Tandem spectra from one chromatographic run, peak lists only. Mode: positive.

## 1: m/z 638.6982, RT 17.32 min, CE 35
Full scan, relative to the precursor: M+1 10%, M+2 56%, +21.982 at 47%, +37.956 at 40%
peak_list:
  452.7002: 2
  320.9488: 1
  314.7870: 13
  241.9211: 1
  186.0331: 1
  178.8746: 2
  176.8750: 100
  176.8124: 2

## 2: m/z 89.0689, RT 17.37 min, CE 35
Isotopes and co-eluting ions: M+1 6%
peak_list:
  80.6746: 17
  76.4710: 17
  72.0813: 100
  58.5719: 14
  50.2194: 13

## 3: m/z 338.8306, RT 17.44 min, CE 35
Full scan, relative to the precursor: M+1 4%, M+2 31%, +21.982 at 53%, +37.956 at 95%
peak_list:
  176.9342: 2
  176.8750: 100
  176.8106: 2
  94.9301: 4

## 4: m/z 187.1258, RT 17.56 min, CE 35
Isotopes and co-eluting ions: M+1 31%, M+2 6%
peak_list:
  187.1272: 65
  162.8993: 73
  162.8887: 15
  144.9763: 17
  94.8705: 15
  88.0220: 100
  83.0863: 19

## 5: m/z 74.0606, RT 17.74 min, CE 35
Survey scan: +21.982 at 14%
peak_list:
  69.6513: 100
  56.4454: 84
  54.1407: 87
  54.0273: 77
  51.2991: 94

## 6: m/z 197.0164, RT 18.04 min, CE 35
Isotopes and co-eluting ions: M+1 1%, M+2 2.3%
peak_list:
  174.9846: 100
  174.0007: 94
  151.1105: 6
  82.0759: 5
  51.0715: 5

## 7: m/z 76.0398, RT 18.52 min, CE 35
peak_list:
  74.1110: 100
  73.4391: 94
  66.4413: 98
  51.8766: 100

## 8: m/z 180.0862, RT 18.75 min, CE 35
peak_list:
  174.9854: 98
  156.9870: 100
  93.0792: 42
  66.9082: 32
  62.0282: 35

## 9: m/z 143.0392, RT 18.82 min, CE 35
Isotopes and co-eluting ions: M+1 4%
peak_list:
  143.0399: 2
  120.0569: 2
  120.0236: 100
  102.0133: 4
  97.1018: 2
  97.0080: 16

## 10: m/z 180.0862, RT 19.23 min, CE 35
peak_list:
  174.9984: 57
  174.9847: 65
  156.9870: 100
  87.0172: 32
  85.0286: 48
  77.0266: 32

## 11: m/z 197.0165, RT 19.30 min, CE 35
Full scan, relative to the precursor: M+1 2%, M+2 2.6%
peak_list:
  192.0119: 10
  174.9846: 92
  174.0006: 100
  128.0125: 3

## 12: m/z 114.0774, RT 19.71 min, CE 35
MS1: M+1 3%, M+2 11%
peak_list:
  90.4935: 40
  90.4186: 39
  88.0766: 83
  73.6341: 34
  70.0659: 100
  68.5703: 34
  63.3555: 32
  63.0743: 35
  56.1199: 32
  51.6587: 30

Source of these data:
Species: Mus musculus
Acquired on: Thermo Q Exactive Orbitrap
Preparation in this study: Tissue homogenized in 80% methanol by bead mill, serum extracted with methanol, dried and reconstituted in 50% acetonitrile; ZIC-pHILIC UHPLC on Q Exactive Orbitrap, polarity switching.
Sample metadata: health: diabetic pregnancy (hyperglycemic); time: embryonic day 18; genotype: Akita diabetic dam; treatment: 13C-glucose infusion of dam for 3 hours; material: maternal serum
Dataset: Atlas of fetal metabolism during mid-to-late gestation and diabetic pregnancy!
